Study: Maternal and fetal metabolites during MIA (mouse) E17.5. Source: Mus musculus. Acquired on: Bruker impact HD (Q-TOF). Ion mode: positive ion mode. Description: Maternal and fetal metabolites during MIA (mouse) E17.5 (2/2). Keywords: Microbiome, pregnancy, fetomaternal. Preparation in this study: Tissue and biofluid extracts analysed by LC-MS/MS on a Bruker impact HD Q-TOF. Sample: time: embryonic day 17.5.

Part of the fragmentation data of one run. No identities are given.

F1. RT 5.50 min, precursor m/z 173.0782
173.077 <100.00>
144.187 <11.47>
150.016 <10.32>
151.940 <6.88>
169.936 <6.19>
134.070 <4.82>
131.925 <3.67>
158.090 <3.44>

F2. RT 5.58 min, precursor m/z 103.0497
88.023 <100.00>
97.028 <44.75>
79.018 <17.21>
100.032 <13.57>
103.049 <10.71>
97.059 <8.41>
80.039 <7.65>
90.943 <6.50>
96.975 <5.93>

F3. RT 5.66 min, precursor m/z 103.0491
88.023 <100.00>
97.029 <66.94>
79.019 <22.05>
89.020 <3.08>

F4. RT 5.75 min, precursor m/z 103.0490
88.023 <100.00>
97.028 <51.17>
79.017 <21.95>
83.037 <4.61>
79.040 <3.38>

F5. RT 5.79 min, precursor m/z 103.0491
88.023 <100.00>
97.028 <54.00>
79.018 <34.69>
103.050 <9.05>
74.935 <3.17>

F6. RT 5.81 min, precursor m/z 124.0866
124.085 <100.00>
114.040 <10.94>
100.033 <10.64>
93.020 <10.03>
88.024 <8.51>
112.030 <7.29>
118.965 <5.77>

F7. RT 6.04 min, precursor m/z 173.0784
173.077 <100.00>
149.942 <12.63>
166.975 <9.89>
150.016 <8.63>
140.035 <5.47>
163.974 <5.26>
132.901 <4.00>
131.932 <3.79>
151.991 <3.79>
128.998 <3.58>
130.063 <3.37>
162.027 <2.95>

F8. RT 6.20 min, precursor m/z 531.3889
531.386 <100.00>
364.249 <7.95>
471.306 <7.75>
257.835 <6.56>
314.959 <6.56>
461.738 <5.76>
337.210 <5.57>
529.112 <5.57>
229.127 <5.17>
364.867 <5.17>
135.011 <4.77>
431.202 <4.77>
432.201 <4.57>
439.303 <4.57>
452.959 <4.57>
195.017 <4.37>
466.808 <4.37>
98.982 <4.17>

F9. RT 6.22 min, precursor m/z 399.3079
399.309 <100.00>
336.971 <10.15>
243.912 <8.88>
299.892 <8.12>
229.078 <7.87>
307.116 <7.87>
270.962 <7.62>
286.829 <7.10>
292.118 <6.60>
175.153 <6.35>
397.744 <6.35>
135.010 <5.08>
311.885 <5.08>
214.929 <4.82>
310.932 <4.82>
337.204 <4.82>
289.253 <4.57>
338.966 <4.32>

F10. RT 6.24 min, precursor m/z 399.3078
399.306 <100.00>
253.912 <5.83>
320.924 <5.83>
360.951 <5.83>
335.191 <5.49>
370.974 <4.97>
205.013 <4.12>
341.893 <3.95>
175.037 <3.78>
336.882 <3.60>
376.963 <3.60>
92.943 <3.43>
355.173 <3.43>
360.153 <3.43>
172.211 <3.26>
210.864 <3.26>
264.254 <3.26>
322.868 <3.26>

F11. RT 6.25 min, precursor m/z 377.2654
377.266 <100.00>
133.084 <13.27>
305.280 <11.42>
86.095 <10.80>
349.879 <10.49>
264.965 <8.95>
253.937 <8.33>
89.058 <8.03>
280.970 <8.03>
102.057 <7.71>
342.977 <7.71>
227.201 <7.10>
258.951 <7.10>
225.895 <6.79>
304.881 <6.79>
317.195 <6.79>
93.966 <6.48>
360.208 <6.17>

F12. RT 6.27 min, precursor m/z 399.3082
399.311 <100.00>
200.020 <13.71>
379.249 <13.71>
302.062 <11.85>
312.239 <11.85>
358.941 <11.85>
370.939 <11.85>
397.319 <11.85>
357.202 <10.74>
230.096 <10.37>
289.218 <10.00>
192.071 <9.63>
207.893 <8.89>
298.088 <8.52>
131.004 <8.15>
356.221 <8.15>
356.294 <8.15>
376.200 <8.15>

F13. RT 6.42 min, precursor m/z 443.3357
443.331 <100.00>
133.104 <15.42>
176.024 <12.90>
353.015 <12.19>
357.429 <10.39>
426.801 <9.68>
351.031 <8.60>
409.195 <8.60>
399.871 <8.25>
408.209 <7.53>
354.796 <7.17>
440.409 <7.17>
373.104 <6.81>
326.893 <5.73>
195.903 <4.30>
318.003 <3.94>

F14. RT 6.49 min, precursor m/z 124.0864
124.087 <100.00>
113.026 <11.98>

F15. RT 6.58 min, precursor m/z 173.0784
173.079 <100.00>
131.929 <11.52>
149.937 <9.79>
130.061 <6.72>
131.028 <5.57>
132.958 <5.57>
142.950 <5.57>
149.996 <4.61>
149.013 <4.22>
131.063 <3.84>
150.938 <3.26>
130.946 <3.07>
132.001 <2.88>

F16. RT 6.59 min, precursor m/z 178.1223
178.124 <100.00>
119.050 <14.16>
167.020 <13.32>
101.070 <9.63>
136.075 <8.78>
117.954 <5.67>
166.981 <5.67>

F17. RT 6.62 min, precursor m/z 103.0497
88.022 <100.00>
79.017 <51.32>
97.027 <49.15>
87.937 <5.15>
100.029 <4.52>
84.959 <3.43>
103.053 <3.28>

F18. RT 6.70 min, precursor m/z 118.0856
118.086 <100.00>
82.319 <15.76>

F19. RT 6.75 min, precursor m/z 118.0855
118.085 <100.00>
76.931 <8.12>

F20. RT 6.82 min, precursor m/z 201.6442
179.126 <100.00>
188.136 <80.18>
181.130 <38.09>
156.979 <34.13>
190.132 <25.39>
198.076 <24.60>
159.947 <18.25>
187.209 <18.25>
157.012 <16.66>
178.877 <15.87>
180.816 <15.87>
187.900 <10.31>

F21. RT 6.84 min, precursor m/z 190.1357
186.127 <100.00>
106.027 <84.62>
110.024 <79.49>
163.004 <71.83>
149.039 <66.71>
83.086 <61.58>
130.952 <56.42>
155.015 <53.86>

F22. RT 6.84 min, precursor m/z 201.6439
178.814 <100.00>
179.126 <100.00>
141.931 <57.13>
198.965 <57.13>
161.118 <51.81>
180.127 <51.81>
182.132 <51.81>
123.118 <50.00>
188.137 <50.00>
169.853 <46.44>
179.971 <41.06>
200.086 <41.06>
179.096 <39.28>
159.035 <35.72>
187.931 <30.35>
190.073 <30.35>
187.809 <19.64>

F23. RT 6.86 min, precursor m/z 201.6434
188.133 <100.00>
190.135 <72.22>
179.125 <62.94>
177.955 <43.53>
178.849 <35.18>
170.123 <22.22>
177.846 <22.22>
118.944 <18.52>
198.083 <17.59>
143.052 <16.66>
190.000 <15.73>
187.796 <14.82>
192.009 <13.89>
178.998 <12.04>
182.961 <12.04>
179.228 <11.11>

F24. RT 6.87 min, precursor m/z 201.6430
190.134 <100.00>
188.135 <87.84>
151.985 <64.84>
175.176 <52.69>
178.823 <47.29>
179.128 <44.60>
170.125 <40.55>
197.148 <39.18>
199.142 <37.84>
177.953 <32.42>
137.961 <20.28>

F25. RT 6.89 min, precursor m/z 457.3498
457.350 <100.00>
194.983 <14.88>
415.070 <9.84>
443.997 <8.53>
84.885 <8.09>
169.027 <7.44>
299.244 <7.44>
419.093 <7.22>
338.218 <7.00>
304.259 <6.13>
375.861 <6.13>
134.010 <5.69>
150.988 <5.69>
189.005 <5.47>
366.233 <5.47>
171.104 <5.03>
177.015 <5.03>
454.995 <5.03>

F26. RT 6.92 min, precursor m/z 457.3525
457.350 <100.00>
454.398 <7.71>
455.312 <7.71>
156.998 <7.26>
356.203 <7.26>
265.014 <6.81>
425.343 <6.57>
337.200 <6.35>
338.234 <6.35>
367.192 <6.12>
172.958 <5.90>
274.926 <5.90>
326.769 <5.67>
377.033 <5.44>
397.268 <5.22>
410.328 <5.22>
93.064 <4.99>
234.896 <4.99>

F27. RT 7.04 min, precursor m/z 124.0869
124.086 <100.00>
99.945 <3.39>

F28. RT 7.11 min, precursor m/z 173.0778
173.078 <100.00>
149.948 <13.17>
149.932 <11.98>
144.987 <7.18>
150.018 <6.19>
127.095 <5.99>
154.048 <4.59>
159.967 <4.19>
149.007 <2.60>
102.947 <2.20>

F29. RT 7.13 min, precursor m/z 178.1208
178.124 <100.00>
158.960 <15.32>
119.051 <14.92>
171.951 <12.90>
150.101 <10.89>
137.973 <10.49>
135.931 <9.68>
139.985 <9.68>
74.929 <8.87>
149.008 <8.87>
169.026 <8.47>
98.988 <7.66>

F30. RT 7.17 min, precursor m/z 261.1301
261.129 <100.00>
149.007 <16.28>
136.039 <11.77>
245.121 <11.77>
204.993 <10.41>
224.047 <9.50>
180.003 <8.60>
213.916 <8.60>
168.033 <5.88>
223.050 <5.88>

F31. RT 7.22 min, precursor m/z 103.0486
97.028 <100.00>
88.022 <93.12>
79.018 <52.20>
77.016 <7.69>
100.034 <6.86>
92.945 <4.78>
78.880 <2.29>

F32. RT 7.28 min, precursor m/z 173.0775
173.076 <100.00>
140.033 <8.67>
150.019 <8.05>
130.057 <7.12>
90.900 <5.57>

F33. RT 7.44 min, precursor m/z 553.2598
553.256 <100.00>
196.913 <15.44>
537.487 <13.42>
346.983 <10.16>
509.014 <9.75>
512.745 <9.75>
456.426 <8.94>
550.620 <8.54>
178.889 <8.13>
265.062 <8.13>
322.025 <8.13>
367.931 <8.13>
419.170 <8.13>
433.854 <8.13>
494.843 <8.13>
551.560 <8.13>
164.982 <7.72>
383.849 <7.72>

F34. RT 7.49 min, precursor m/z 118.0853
118.086 <100.00>
95.509 <12.35>

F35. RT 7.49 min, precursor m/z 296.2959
296.297 <100.00>
160.014 <14.23>
279.281 <13.20>
123.079 <10.42>
82.944 <10.07>
154.059 <10.07>
157.146 <10.07>
177.010 <10.07>
95.082 <9.38>
212.861 <9.38>
261.256 <9.38>
83.086 <9.03>
125.131 <9.03>
100.074 <8.33>
163.149 <8.33>
231.897 <8.33>
256.257 <7.98>
187.062 <7.64>

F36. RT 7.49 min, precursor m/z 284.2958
284.299 <100.00>
246.916 <15.55>
202.014 <14.28>
143.106 <13.44>
85.103 <11.77>
97.104 <11.77>
214.215 <10.93>
111.112 <10.50>
222.834 <10.08>
236.181 <10.08>
80.947 <9.66>
178.047 <9.66>
149.131 <9.24>
265.031 <8.83>
163.025 <7.56>
240.069 <7.56>
139.008 <6.72>
243.235 <6.30>

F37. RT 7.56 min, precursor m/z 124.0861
124.086 <100.00>
115.959 <5.77>

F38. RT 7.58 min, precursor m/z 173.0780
173.078 <100.00>
151.936 <19.91>
130.052 <16.81>
74.932 <10.62>
89.060 <8.85>
131.930 <8.85>
167.949 <7.52>

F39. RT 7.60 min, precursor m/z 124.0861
124.085 <100.00>
113.964 <7.10>
105.041 <5.38>
100.033 <5.16>

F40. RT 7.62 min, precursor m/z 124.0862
124.085 <100.00>
84.958 <8.86>
100.032 <8.64>
121.970 <4.75>

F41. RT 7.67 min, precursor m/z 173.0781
173.078 <100.00>
131.024 <9.76>
122.017 <5.28>

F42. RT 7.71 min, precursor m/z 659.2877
659.288 <100.00>
302.212 <9.45>
657.269 <8.66>
111.043 <8.40>
281.945 <8.14>
83.088 <7.35>
290.055 <7.35>
590.079 <7.35>
331.214 <6.82>
402.253 <6.82>
591.774 <6.56>
322.729 <6.30>
129.095 <5.77>
340.224 <5.77>
479.336 <5.77>
321.183 <5.25>
641.530 <5.25>
420.293 <4.99>

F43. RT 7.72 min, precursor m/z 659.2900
659.293 <100.00>
268.019 <11.63>
654.035 <11.30>
608.872 <10.63>
169.066 <8.97>
326.878 <8.64>
184.074 <8.31>
362.918 <6.98>
657.340 <6.98>
367.866 <6.31>
583.257 <6.31>
523.982 <5.98>
375.217 <5.65>
597.862 <5.65>
596.139 <5.32>
597.081 <5.32>
546.263 <4.65>
526.651 <4.32>

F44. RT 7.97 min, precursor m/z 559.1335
559.129 <100.00>
360.045 <13.57>
225.042 <12.85>
373.078 <11.07>
471.797 <10.36>
334.032 <10.00>
358.986 <10.00>
373.113 <10.00>
440.773 <10.00>
100.948 <8.57>
553.038 <7.86>
358.055 <7.50>
541.320 <7.50>
557.445 <7.50>
194.995 <7.14>
469.790 <7.14>
371.093 <6.79>
242.847 <6.43>

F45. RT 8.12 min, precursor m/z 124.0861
124.086 <100.00>
88.529 <10.36>

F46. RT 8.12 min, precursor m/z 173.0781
173.079 <100.00>
101.058 <7.63>
130.060 <6.49>
133.927 <5.08>
137.958 <4.80>

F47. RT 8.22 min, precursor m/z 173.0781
173.079 <100.00>
122.067 <10.96>
130.055 <10.30>
156.889 <6.98>
151.944 <6.31>
149.948 <5.98>

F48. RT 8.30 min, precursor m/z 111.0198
109.019 <100.00>
106.014 <82.13>
88.003 <65.48>
111.019 <48.22>
87.005 <45.24>
99.015 <42.26>
100.015 <41.67>
97.011 <38.09>
97.028 <32.74>
98.006 <19.04>
83.057 <17.26>
93.071 <13.10>

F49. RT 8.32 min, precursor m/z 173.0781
173.079 <100.00>
130.059 <20.84>
153.958 <11.04>
149.941 <10.00>
155.105 <8.12>

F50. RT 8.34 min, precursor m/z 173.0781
173.080 <100.00>
151.981 <13.01>
150.981 <11.79>
140.003 <8.13>

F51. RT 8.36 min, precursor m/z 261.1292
261.131 <100.00>
229.038 <16.75>
194.077 <12.92>
184.983 <5.26>

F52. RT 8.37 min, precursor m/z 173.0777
173.079 <100.00>
112.991 <11.86>

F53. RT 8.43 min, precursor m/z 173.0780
173.077 <100.00>
148.982 <11.90>
131.931 <6.08>
155.948 <5.82>
153.124 <5.06>

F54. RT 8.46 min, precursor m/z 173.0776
173.079 <100.00>
133.927 <10.49>
155.978 <6.99>
131.013 <5.44>
131.931 <5.24>
167.974 <4.27>

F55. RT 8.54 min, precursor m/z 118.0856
118.087 <100.00>
117.956 <15.83>
118.066 <13.78>
118.057 <10.27>
116.969 <5.28>

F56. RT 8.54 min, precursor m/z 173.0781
173.080 <100.00>
154.940 <8.18>
153.956 <7.92>
149.864 <6.86>
115.049 <5.28>
130.063 <4.75>

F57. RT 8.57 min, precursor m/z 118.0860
118.084 <100.00>
117.976 <14.83>
116.966 <8.05>
117.961 <6.78>

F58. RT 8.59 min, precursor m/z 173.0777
173.079 <100.00>
165.123 <10.51>
154.936 <7.79>
143.992 <6.78>

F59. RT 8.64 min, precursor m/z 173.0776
173.077 <100.00>
146.058 <11.11>
131.057 <7.64>
163.050 <6.95>
156.029 <6.25>
156.974 <6.25>

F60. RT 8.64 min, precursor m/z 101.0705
101.071 <100.00>
79.018 <8.06>
